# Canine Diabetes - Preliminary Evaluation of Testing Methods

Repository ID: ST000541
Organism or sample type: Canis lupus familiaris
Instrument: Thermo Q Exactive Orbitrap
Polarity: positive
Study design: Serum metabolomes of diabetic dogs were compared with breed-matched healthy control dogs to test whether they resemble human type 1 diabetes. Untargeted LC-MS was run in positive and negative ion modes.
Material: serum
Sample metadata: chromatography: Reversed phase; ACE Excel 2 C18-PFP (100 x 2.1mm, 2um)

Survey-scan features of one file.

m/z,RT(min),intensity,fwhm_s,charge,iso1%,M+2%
171.149,0.07,1.9e5,34,-,-,-
115.964,0.07,1.9e5,2,-,-,-
166.476,0.07,1.8e5,1,-,-,-
223.014,0.07,1.8e5,1,-,-,-
152.477,0.07,1.8e5,1,-,-,-
96.961,0.07,1.8e5,1,-,-,-
128.107,0.07,1.7e5,1,-,-,-
130.521,0.07,8.1e5,1,-,-,-
116.524,0.07,5.7e5,1,-,-,-
195.993,0.07,5.4e5,2,-,-,-
119.013,0.07,3.9e5,1,-,-,-
167.998,0.07,3.6e5,1,-,-,-
163.491,0.07,3.5e5,1,-,-,-
149.988,0.07,3.3e5,1,-,-,-
147.970,0.07,3.2e5,1,-,-,-
108.023,0.07,1.9e5,1,-,-,-
130.966,0.08,1.3e6,2,-,-,-
199.987,0.08,1.2e6,2,-,-,-
79.018,0.08,3.7e5,1,-,-,-
126.972,0.08,2.5e5,1,-,-,-
169.997,0.08,1.9e5,1,-,-,-
86.096,0.08,4.7e5,5,1,6,-
172.977,0.10,1.8e5,10,-,-,-
96.002,0.14,1.9e5,17,-,-,-
97.065,0.15,2.3e5,19,-,-,-
129.091,0.15,1.3e6,19,-,-,-
171.138,0.15,2.2e5,31,-,-,-
87.044,0.16,9.0e5,15,-,-,-
176.972,0.16,4.0e5,31,-,-,-
85.065,0.16,3.4e5,16,1,7,-
99.080,0.16,3.2e5,17,1,8,-
94.005,0.17,5.6e5,18,-,-,-
113.060,0.18,6.8e5,32,1,7,-
111.080,0.18,4.7e5,25,1,9,-
113.096,0.18,3.6e5,21,-,-,-
127.112,0.18,3.0e5,28,1,11,-
85.028,0.18,2.8e5,32,-,-,-
139.112,0.18,2.3e5,31,-,-,-
86.060,0.18,2.0e5,33,-,-,-
157.086,0.18,1.9e5,31,-,-,-
125.096,0.19,4.6e5,29,-,-,-
143.106,0.19,7.2e5,25,-,-,-
200.995,0.19,6.7e5,28,-,-,-
155.106,0.20,1.8e5,31,-,-,-
157.122,0.21,3.8e5,31,-,-,-
127.075,0.22,4.8e5,31,-,-,-
88.076,0.22,4.5e5,34,-,-,-
99.044,0.22,4.0e5,32,-,-,-
117.055,0.22,3.1e5,31,-,-,-
141.091,0.22,3.5e5,31,1,11,-
119.081,0.23,1.3e6,21,-,-,-
114.055,0.23,3.9e5,32,-,-,-
186.956,0.23,2.8e5,33,-,-,-
143.070,0.23,2.4e5,31,-,-,-
128.070,0.23,2.1e5,33,-,-,-
111.044,0.24,2.0e5,31,-,-,-
102.055,0.25,3.0e5,31,-,-,-
109.101,0.26,2.3e5,31,1,12,-
129.055,0.26,2.9e5,30,-,-,-
139.075,0.26,2.1e5,31,-,-,-
88.039,0.27,2.7e5,28,-,-,-
125.060,0.27,2.1e5,32,-,-,-
115.039,0.27,2.1e5,29,-,-,-
177.979,0.29,3.5e5,26,-,-,-
100.039,0.29,2.4e5,32,-,-,-
98.984,0.47,2.3e5,33,-,-,-
89.035,0.48,2.1e5,30,-,-,-
139.982,0.53,6.4e5,29,-,-,-
116.966,0.56,2.1e5,21,-,-,-
118.943,0.57,9.3e5,20,-,-,-
136.953,0.57,6.9e5,20,-,-,-
139.963,0.57,4.4e5,27,-,-,-
176.013,0.57,5.7e5,5,-,-,-
161.050,0.57,3.1e5,5,-,-,-
198.000,0.58,2.2e5,5,-,-,-
166.029,0.58,2.0e5,5,-,-,-
174.984,0.58,2.0e5,5,-,-,-
103.050,0.58,1.8e5,33,-,-,-
148.018,0.58,1.3e6,5,-,-,-
135.945,0.58,2.1e5,25,-,-,-
152.997,0.58,5.0e5,5,-,-,-
138.034,0.58,4.2e5,5,-,-,-
106.992,0.59,7.6e5,5,-,-,-
125.002,0.59,7.1e5,5,-,-,-
83.536,0.59,2.9e5,3,-,-,-
97.008,0.60,4.7e5,5,-,-,-
184.969,0.60,2.0e5,5,-,-,-
134.987,0.60,8.0e5,5,-,-,-
143.039,0.60,6.7e5,5,-,-,-
102.013,0.60,5.5e5,4,-,-,-
102.535,0.60,3.1e5,4,-,-,-
192.976,0.60,1.9e5,3,-,-,-
185.023,0.60,6.8e5,3,1,5,-
86.993,0.60,4.8e5,3,-,-,-
169.045,0.60,3.6e5,3,-,-,-
167.963,0.60,3.4e5,3,-,-,-
88.525,0.60,2.6e5,4,-,-,-
118.984,0.60,2.4e5,3,-,-,-
203.033,0.60,2.4e5,4,-,-,-
83.037,0.60,2.2e5,3,-,-,-
91.542,0.60,2.1e5,3,-,-,-
91.524,0.60,2.0e5,3,-,-,-
148.976,0.61,1.1e6,4,-,-,-
105.003,0.61,1.1e6,3,1,9,18
171.991,0.61,9.4e5,3,1,5,-
146.030,0.61,7.7e5,3,1,15,14
97.028,0.61,7.2e5,4,-,-,-
108.536,0.61,7.0e5,4,-,-,-
150.014,0.61,5.0e5,29,-,-,-
151.949,0.61,4.5e5,3,-,-,-
190.979,0.61,3.6e5,3,-,-,-
91.024,0.61,3.4e5,3,-,-,-
144.992,0.61,3.3e5,3,1,17,-
132.998,0.61,3.2e5,3,-,-,-
100.029,0.61,3.0e5,3,-,-,-
89.107,0.61,2.3e5,3,-,-,-
190.002,0.61,2.2e5,4,-,-,-
99.003,0.61,2.0e5,17,-,-,-
104.523,0.61,1.9e5,3,-,-,-
119.001,0.61,1.7e5,3,-,-,-
162.007,0.61,1.3e6,3,-,-,-
130.965,0.61,1.2e6,3,-,-,-
100.033,0.61,8.8e5,4,-,-,-
149.953,0.61,8.1e5,3,-,-,-
122.019,0.61,5.9e5,27,-,-,-
79.520,0.61,4.2e5,3,-,-,-
97.991,0.61,4.0e5,3,-,-,-
232.928,0.61,3.4e5,3,-,-,-
153.948,0.61,3.0e5,3,-,-,-
214.917,0.61,2.8e5,3,-,-,-
94.045,0.61,2.7e5,3,-,-,-
132.003,0.61,2.7e5,30,-,-,-
97.534,0.61,2.6e5,3,-,-,-
156.014,0.61,2.6e5,3,-,-,-
169.960,0.61,2.3e5,3,-,-,-
147.989,0.61,1.9e5,3,-,-,-
126.998,0.61,1.8e5,17,-,-,-
82.022,0.61,1.7e5,3,-,-,-
120.981,0.61,1.4e6,3,-,-,-
129.979,0.61,2.9e5,3,-,-,-
255.944,0.61,1.9e5,3,-,-,-
93.015,0.61,1.8e5,3,-,-,-
106.539,0.61,1.8e5,3,-,-,-
163.107,0.62,5.3e5,1,-,-,-
116.071,0.62,7.7e5,1,1,7,-
115.086,0.62,2.3e5,1,-,-,-
231.065,0.62,2.1e5,1,-,-,-
282.904,0.62,3.0e5,1,-,-,-
350.892,0.62,2.4e5,1,-,-,-
253.046,0.62,1.8e5,1,-,-,-
211.984,0.62,1.7e5,1,-,-,-
170.957,0.63,9.3e5,1,-,-,-
196.961,0.63,6.6e5,1,-,-,-
193.973,0.63,3.5e5,1,-,-,-
204.957,0.63,3.4e5,1,-,-,-
156.042,0.63,3.0e5,3,-,-,-
134.966,0.63,1.9e5,1,-,-,-
356.908,0.63,1.3e6,2,-,-,-
424.896,0.63,9.0e5,2,1,7,-
492.883,0.63,4.7e5,2,-,-,-
560.871,0.63,3.7e5,2,-,-,-
156.948,0.63,3.3e5,2,-,-,-
272.944,0.63,3.3e5,1,1,15,15
168.966,0.63,3.2e5,1,-,-,-
304.894,0.63,2.2e5,2,-,-,-
696.845,0.63,3.3e5,2,-,-,-
628.858,0.63,3.3e5,2,-,-,-
764.832,0.63,2.2e5,2,-,-,-
395.038,0.63,2.2e5,3,-,-,-
665.860,0.63,1.8e5,2,-,-,-
463.025,0.63,1.8e5,2,-,-,-
631.867,0.63,1.7e5,2,-,-,-
137.057,0.65,3.4e5,5,-,-,-
165.088,0.65,3.2e5,5,-,-,-
771.352,0.65,2.6e5,2,-,-,-
668.869,0.65,1.4e6,2,1,13,-
600.881,0.65,1.2e6,2,1,12,-
804.844,0.65,7.2e5,2,1,22,-
872.831,0.65,6.0e5,2,1,17,-
160.968,0.65,5.4e5,3,-,-,-
703.364,0.65,3.2e5,2,-,-,-
744.843,0.65,3.0e5,1,-,-,-
737.358,0.65,2.9e5,1,2,49,-
601.383,0.65,2.7e5,2,2,50,-
96.042,0.65,2.5e5,5,-,-,-
805.346,0.65,2.4e5,1,2,67,-
812.830,0.65,2.4e5,1,-,-,-
532.894,0.65,2.3e5,2,-,-,-
531.012,0.65,2.2e5,3,-,-,-
839.339,0.65,2.0e5,1,-,-,-
179.067,0.65,1.9e5,4,-,-,-
846.824,0.65,1.9e5,1,-,-,-
78.031,0.65,1.8e5,3,-,-,-
974.812,0.65,1.3e6,2,1,17,-
736.856,0.65,9.4e5,2,1,15,-
514.874,0.65,5.2e5,2,1,12,-
676.856,0.65,4.3e5,1,1,23,-
940.819,0.65,4.1e5,2,1,8,-
151.073,0.65,3.9e5,5,-,-,-
710.850,0.65,3.7e5,1,1,33,-
582.861,0.65,3.6e5,2,-,-,-
608.869,0.65,3.5e5,2,-,-,-
669.370,0.65,3.5e5,1,2,53,-
778.838,0.65,3.1e5,1,-,-,-
258.899,0.65,2.4e5,2,-,-,-
880.818,0.65,2.3e5,1,-,-,-
121.037,0.65,2.3e5,5,-,-,-
873.332,0.65,2.1e5,1,-,-,-
446.887,0.66,1.1e6,2,1,7,10
635.377,0.66,3.6e5,2,-,-,-
642.862,0.66,3.4e5,1,-,-,-
650.849,0.66,3.0e5,1,-,-,-
718.836,0.66,2.9e5,1,-,-,-
110.021,0.66,2.5e5,5,-,-,-
786.823,0.66,2.4e5,1,-,-,-
697.849,0.66,4.6e5,1,-,-,-
595.867,0.66,4.3e5,1,-,-,-
105.042,0.66,3.5e5,5,-,-,-
731.843,0.66,2.8e5,1,-,-,-
139.036,0.66,2.6e5,5,-,-,-
165.052,0.66,2.3e5,5,-,-,-
901.810,0.66,1.8e5,1,-,-,-
760.821,0.66,1.2e6,1,-,-,-
828.808,0.66,9.2e5,1,-,-,-
558.856,0.66,7.0e5,1,-,-,-
896.796,0.66,6.0e5,1,-,-,-
694.831,0.66,5.4e5,1,-,-,-
626.843,0.66,5.2e5,1,-,-,-
629.861,0.66,4.6e5,1,-,-,-
762.819,0.66,4.2e5,1,-,-,-
124.037,0.66,3.1e5,5,-,-,-
153.052,0.66,3.0e5,5,-,-,-
561.873,0.66,2.8e5,1,1,41,-
132.987,0.66,1.9e5,4,-,-,-
614.817,0.67,1.4e6,1,-,-,-
490.869,0.67,1.1e6,1,-,-,-
682.805,0.67,1.0e6,1,-,-,-
616.814,0.67,8.1e5,1,-,-,-
750.793,0.67,7.6e5,1,-,-,-
684.802,0.67,6.9e5,1,-,-,-
368.870,0.67,6.9e5,1,-,-,-
436.857,0.67,5.2e5,1,-,-,-
818.779,0.67,5.1e5,1,-,-,-
370.868,0.67,3.2e5,1,-,-,-
504.845,0.67,2.5e5,1,-,-,-
438.854,0.67,2.1e5,1,-,-,-
167.067,0.67,1.9e5,5,-,-,-
179.104,0.67,1.8e5,5,-,-,-
480.840,0.67,1.4e6,1,-,-,-
548.827,0.67,9.9e5,1,-,-,-
606.785,0.67,9.1e5,1,-,-,-
604.788,0.67,8.9e5,1,-,-,-
327.051,0.67,7.9e5,4,1,14,-
672.776,0.67,6.1e5,1,-,-,-
674.773,0.67,5.9e5,1,-,-,-
300.883,0.67,5.9e5,2,-,-,-
740.763,0.67,4.6e5,1,-,-,-
742.759,0.67,4.6e5,1,-,-,-
732.732,0.67,4.3e5,1,-,-,-
414.849,0.67,3.8e5,1,-,-,-
426.829,0.67,3.5e5,2,-,-,-
730.735,0.67,3.4e5,1,-,-,-
608.784,0.67,2.9e5,1,-,-,-
666.742,0.67,2.6e5,1,-,-,-
858.678,0.67,2.5e5,1,-,-,-
428.826,0.67,2.5e5,2,-,-,-
482.836,0.67,2.3e5,1,-,-,-
734.730,0.67,2.2e5,1,-,-,-
302.880,0.67,2.2e5,2,-,-,-
125.032,0.67,2.1e5,5,-,-,-
494.816,0.67,2.0e5,1,-,-,-
220.924,0.67,1.8e5,2,-,-,-
177.061,0.67,1.3e6,1,-,-,-
155.079,0.67,1.3e6,1,-,-,-
538.798,0.67,1.1e6,1,-,-,-
536.801,0.67,1.0e6,1,-,-,-
596.757,0.67,8.4e5,2,-,-,-
259.064,0.67,8.3e5,4,-,-,-
594.760,0.67,6.3e5,2,-,-,-
664.744,0.67,5.6e5,1,-,-,-
346.862,0.67,5.4e5,2,-,-,-
722.703,0.67,5.3e5,1,-,-,-
472.808,0.67,4.8e5,2,-,-,-
662.748,0.67,4.5e5,1,-,-,-
598.755,0.67,4.1e5,1,-,-,-
540.795,0.67,3.6e5,1,-,-,-
203.223,0.67,3.3e5,5,-,-,-
790.689,0.67,3.2e5,1,-,-,-
724.698,0.67,2.6e5,1,-,-,-
780.664,0.67,2.5e5,1,-,-,-
720.706,0.67,2.4e5,1,-,-,-
782.658,0.67,2.3e5,1,-,-,-
249.035,0.67,2.2e5,2,-,-,-
788.696,0.67,1.9e5,1,-,-,-
528.769,0.68,1.1e6,2,-,-,-
404.820,0.68,9.5e5,2,-,-,-
526.772,0.68,8.4e5,2,-,-,-
586.728,0.68,7.8e5,2,-,-,-
654.716,0.68,5.7e5,2,-,-,-
530.766,0.68,5.2e5,2,-,-,-
588.725,0.68,4.9e5,2,-,-,-
712.675,0.68,4.0e5,2,1,19,96
656.712,0.68,3.8e5,2,-,-,-
209.090,0.68,3.4e5,3,-,-,-
652.719,0.68,2.9e5,2,-,-,-
772.630,0.68,2.3e5,2,-,-,-
574.701,0.68,3.8e5,2,-,-,-
702.646,0.68,3.6e5,2,1,25,97
193.034,0.68,2.2e5,1,-,-,-
750.574,0.68,1.8e5,1,-,-,-
638.651,0.68,1.8e5,2,-,-,-
336.833,0.68,1.3e6,2,-,-,-
518.741,0.68,1.3e6,2,-,-,-
448.756,0.68,1.2e6,2,-,-,-
440.724,0.68,9.9e5,2,-,-,-
508.712,0.68,9.0e5,2,-,-,-
462.779,0.68,8.8e5,2,-,-,-
516.744,0.68,7.9e5,2,-,-,-
576.699,0.68,7.7e5,2,-,-,-
442.721,0.68,7.7e5,2,-,-,-
278.875,0.68,7.1e5,2,-,-,-
510.709,0.68,7.1e5,2,-,-,-
568.668,0.68,5.0e5,2,-,-,-
506.715,0.68,4.7e5,2,-,-,-
500.680,0.68,4.4e5,2,-,-,-
634.657,0.68,4.3e5,2,-,-,-
636.655,0.68,4.2e5,2,-,-,-
646.684,0.68,3.9e5,2,-,-,-
444.718,0.68,3.3e5,2,-,-,-
456.699,0.68,2.6e5,2,-,-,-
694.613,0.68,2.5e5,2,-,-,-
626.625,0.68,2.5e5,1,-,-,-
770.633,0.68,2.5e5,2,-,-,-
270.843,0.68,2.4e5,2,-,-,-
570.664,0.68,2.4e5,2,-,-,-
564.673,0.68,2.4e5,2,-,-,-
624.629,0.68,2.3e5,1,-,-,-
830.589,0.68,2.0e5,1,-,-,-
696.610,0.68,2.0e5,1,-,-,-
185.068,0.68,1.9e5,2,-,-,-
820.559,0.68,1.8e5,1,-,-,-
496.685,0.68,1.8e5,2,-,-,-
752.570,0.68,1.7e5,2,-,-,-
458.785,0.69,1.4e6,2,-,-,-
380.769,0.69,1.3e6,2,-,-,-
142.900,0.69,1.2e6,2,-,-,-
384.763,0.69,1.2e6,2,-,-,-
280.826,0.69,1.2e6,2,-,-,-
452.750,0.69,1.1e6,2,-,-,-
520.738,0.69,7.9e5,2,-,-,-
340.781,0.69,7.8e5,2,-,-,-
408.768,0.69,7.8e5,2,-,-,-
348.813,0.69,7.7e5,2,-,-,-
578.696,0.69,6.1e5,2,-,-,-
122.924,0.69,5.7e5,2,-,-,-
438.727,0.69,5.5e5,2,-,-,-
644.687,0.69,5.5e5,2,-,-,-
416.800,0.69,5.3e5,2,-,-,-
226.862,0.69,5.3e5,2,-,-,-
566.670,0.69,5.2e5,2,-,-,-
338.784,0.69,5.2e5,2,-,-,-
418.797,0.69,5.2e5,2,-,-,-
584.731,0.69,4.9e5,2,-,-,-
398.740,0.69,4.7e5,2,-,-,-
466.727,0.69,4.0e5,2,-,-,-
386.760,0.69,4.0e5,2,-,-,-
454.747,0.69,3.8e5,2,-,-,-
498.683,0.69,3.7e5,2,-,-,-
396.788,0.69,3.4e5,2,-,-,-
328.801,0.69,3.3e5,2,-,-,-
512.706,0.69,3.1e5,2,-,-,-
642.690,0.69,3.1e5,2,-,-,-
580.693,0.69,3.1e5,2,-,-,-
762.601,0.69,2.7e5,1,-,-,-
474.759,0.69,2.7e5,2,-,-,-
468.725,0.69,2.6e5,2,-,-,-
692.617,0.69,2.4e5,1,-,-,-
464.730,0.69,2.3e5,1,-,-,-
760.604,0.69,2.3e5,1,-,-,-
524.686,0.69,2.2e5,1,-,-,-
522.734,0.69,2.2e5,2,-,-,-
526.684,0.69,2.0e5,1,-,-,-
464.777,0.69,2.0e5,1,-,-,-
648.680,0.69,1.8e5,1,-,-,-
592.674,0.69,1.8e5,1,-,-,-
282.823,0.69,1.2e6,2,-,-,-
290.854,0.69,1.1e6,2,-,-,-
292.851,0.69,8.0e5,2,-,-,-
350.810,0.69,7.4e5,2,-,-,-
154.880,0.69,7.3e5,2,-,-,-
358.842,0.69,6.7e5,2,-,-,-
406.772,0.69,6.1e5,2,-,-,-
360.839,0.69,4.8e5,2,-,-,-
164.909,0.69,4.7e5,2,-,-,-
476.756,0.69,3.6e5,2,-,-,-
396.743,0.69,3.0e5,2,-,-,-
248.870,0.69,2.9e5,2,-,-,-
534.714,0.69,2.9e5,2,-,-,-
238.841,0.69,2.6e5,2,-,-,-
79.990,0.69,2.5e5,2,-,-,-
